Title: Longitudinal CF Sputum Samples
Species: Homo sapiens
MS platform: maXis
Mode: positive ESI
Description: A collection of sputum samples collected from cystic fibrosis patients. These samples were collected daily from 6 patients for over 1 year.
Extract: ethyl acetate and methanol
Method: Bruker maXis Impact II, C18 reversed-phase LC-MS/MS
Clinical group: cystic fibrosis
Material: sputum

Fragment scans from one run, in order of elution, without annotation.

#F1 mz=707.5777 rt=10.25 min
184.073/100%; 563.549/19%; 340.291/16%; 339.285/15%; 341.295/14%; 185.080/8%;
97.101/8%; 364.263/5%; 184.104/5%; 211.209/5%; 170.115/5%; 277.248/5%;
365.259/5%; 186.078/5%; 308.292/5%; 83.086/4%; 267.261/4%; 104.109/4%;
265.254/4%; 269.133/3%; 282.278/3%; 122.100/3%

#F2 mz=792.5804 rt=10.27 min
184.072/100%; 605.549/12%; 735.528/8%; 185.075/5%; 606.547/5%; 736.529/4%;
339.287/4%; 589.559/4%; 146.981/3%; 733.514/3%

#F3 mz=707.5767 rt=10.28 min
184.072/100%; 341.298/19%; 340.288/16%; 185.079/14%; 563.536/12%; 564.538/9%;
186.074/8%; 339.293/7%; 281.280/5%; 308.291/4%; 192.190/4%; 265.256/4%;
95.083/4%; 183.183/4%; 241.052/4%; 149.079/3%; 167.156/3%; 127.148/3%;
663.475/3%; 266.260/3%; 450.434/3%; 591.376/3%

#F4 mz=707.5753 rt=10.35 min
184.072/100%; 341.294/13%; 340.290/12%; 185.076/11%; 339.289/9%; 563.536/7%;
340.317/5%; 279.272/5%; 364.276/5%; 564.561/4%; 177.161/4%; 112.123/4%;
281.279/3%; 365.269/3%; 123.118/3%; 520.228/3%

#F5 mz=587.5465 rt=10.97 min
587.546/100%; 209.076/9%; 528.304/8%; 277.141/7%; 299.279/7%; 301.308/6%;
501.275/6%; 128.063/6%; 283.284/6%; 228.180/5%; 137.057/5%; 233.085/5%;
383.135/5%

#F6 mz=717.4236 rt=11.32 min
184.072/100%; 497.279/51%; 577.514/23%; 337.271/9%; 498.289/8%; 185.079/5%;
419.226/5%; 578.518/4%; 603.540/3%

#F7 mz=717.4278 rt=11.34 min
184.074/100%; 497.279/37%; 577.517/22%; 498.285/13%; 717.423/8%; 265.252/8%;
578.525/6%; 337.272/6%; 125.001/6%; 98.986/6%; 340.286/6%; 193.159/4%;
380.285/4%; 339.295/4%; 482.357/4%; 579.532/4%; 313.272/3%; 488.331/3%

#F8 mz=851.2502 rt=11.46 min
355.070/100%; 371.103/66%; 299.066/43%; 359.028/39%; 356.069/38%; 429.099/37%;
297.077/29%; 357.072/26%; 223.063/23%; 184.072/22%; 808.003/19%; 300.058/16%;
224.061/16%; 301.061/16%; 285.016/15%; 430.089/14%; 281.067/13%; 445.132/13%;
167.054/13%; 373.097/12%; 446.114/12%; 360.021/9%

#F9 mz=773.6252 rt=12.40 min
184.074/100%; 195.000/33%; 120.964/13%; 771.517/12%; 731.508/9%; 732.523/9%;
734.511/8%; 265.257/6%; 613.556/6%; 733.523/6%; 577.523/6%; 629.554/6%;
185.077/6%; 711.511/6%; 121.101/6%; 339.295/5%; 634.511/5%; 196.005/4%;
645.543/4%; 614.570/4%; 113.059/4%; 753.495/4%

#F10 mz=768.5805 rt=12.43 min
184.072/100%; 164.007/47%; 709.522/44%; 195.001/31%; 710.514/25%; 725.519/19%;
577.526/18%; 627.531/18%; 625.513/16%; 605.539/16%; 146.987/13%; 109.100/12%;
563.528/10%; 120.961/10%; 629.562/8%; 441.237/8%; 604.541/8%; 707.495/8%;
265.113/7%; 711.515/7%; 345.130/7%; 137.054/7%

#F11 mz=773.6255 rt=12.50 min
184.073/100%; 195.004/20%; 164.006/13%; 731.508/9%; 733.511/7%; 732.500/6%;
771.509/6%; 339.304/6%; 97.066/5%; 184.189/5%; 613.576/5%; 185.077/4%;
734.518/4%; 575.480/4%; 578.523/4%; 463.263/4%; 773.634/4%; 184.023/3%;
95.086/3%; 654.886/3%; 710.515/3%; 733.582/3%

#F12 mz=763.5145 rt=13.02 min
184.073/100%; 101.069/72%; 625.487/14%; 120.965/14%; 164.007/11%; 723.508/8%;
121.100/8%; 185.076/8%; 226.954/7%; 101.129/7%; 351.178/6%; 609.394/6%;
493.346/6%; 763.521/6%; 99.091/5%; 628.528/5%; 184.108/5%; 603.539/5%;
181.077/5%; 447.284/4%; 415.181/4%; 360.176/4%

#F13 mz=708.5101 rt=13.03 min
607.387/100%; 551.325/91%; 663.451/63%; 495.264/43%; 608.392/32%; 664.455/26%;
552.328/23%; 496.268/18%; 665.455/10%; 439.204/10%; 609.392/6%; 708.505/3%

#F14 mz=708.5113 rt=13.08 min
551.328/100%; 607.391/94%; 495.267/69%; 663.452/67%; 608.394/38%; 552.331/34%;
664.457/31%; 496.271/20%; 439.202/11%; 609.401/10%; 553.336/8%; 665.456/8%;
497.267/3%

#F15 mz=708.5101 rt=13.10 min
551.327/100%; 495.265/85%; 607.390/85%; 663.451/42%; 552.331/38%; 608.394/35%;
496.268/27%; 664.457/19%; 553.332/8%; 439.203/7%; 609.396/5%; 665.462/5%

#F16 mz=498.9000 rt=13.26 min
226.950/100%; 339.288/32%; 90.977/21%; 475.404/11%; 459.399/11%; 227.962/10%;
248.996/10%; 457.315/10%; 361.275/10%; 171.119/9%; 459.244/9%; 184.006/8%;
120.964/8%; 233.012/7%; 294.935/7%; 311.159/7%; 480.799/7%; 363.862/6%;
401.798/6%; 421.192/5%

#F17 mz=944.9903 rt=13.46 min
359.166/100%; 341.310/51%; 942.493/40%; 454.150/37%; 458.770/36%; 832.560/31%;
238.896/30%; 857.654/30%; 491.176/29%; 233.196/28%; 310.933/27%; 775.483/27%;
282.221/27%; 342.298/27%; 585.330/27%; 770.516/27%; 666.380/26%; 844.621/25%;
821.955/25%; 804.035/24%; 215.001/24%; 699.464/24%

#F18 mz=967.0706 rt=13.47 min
922.014/100%; 923.023/17%; 925.270/10%; 834.896/10%; 223.869/10%; 336.806/10%;
753.500/10%; 924.023/9%; 229.137/9%; 905.434/9%; 510.992/9%; 512.781/8%;
261.930/8%; 468.117/8%; 661.405/8%; 217.888/8%; 231.206/8%; 396.859/7%;
908.725/7%; 928.498/7%; 921.565/7%; 416.991/7%

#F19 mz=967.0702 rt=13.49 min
922.011/100%; 923.003/12%; 840.927/11%; 127.047/11%; 605.549/10%; 335.130/10%;
104.103/9%; 265.931/9%; 214.922/9%; 920.726/8%; 553.297/8%; 472.708/8%;
812.102/8%; 275.988/7%; 853.975/7%; 796.406/7%; 248.909/7%; 850.849/7%;
161.136/7%; 174.061/7%; 839.096/7%; 613.623/6%

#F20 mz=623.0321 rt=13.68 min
623.027/100%; 540.001/63%; 558.028/40%; 331.954/30%; 399.843/26%; 592.933/23%;
135.115/22%; 204.971/20%; 430.863/20%; 601.518/18%; 487.068/17%; 579.808/17%;
449.770/16%; 358.085/15%; 373.960/15%; 396.851/14%; 337.176/14%; 324.846/14%;
333.953/13%; 442.931/13%; 168.938/12%; 557.998/12%

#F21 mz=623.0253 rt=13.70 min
540.004/100%; 623.034/74%; 455.984/55%; 415.976/33%; 405.865/31%; 393.979/31%;
500.770/31%; 477.986/28%; 275.909/27%; 395.861/26%; 498.761/25%; 514.724/24%;
558.014/22%; 391.932/21%; 562.706/20%; 247.937/20%; 496.861/20%; 330.888/20%;
422.938/19%; 620.788/19%; 393.803/18%; 400.860/18%
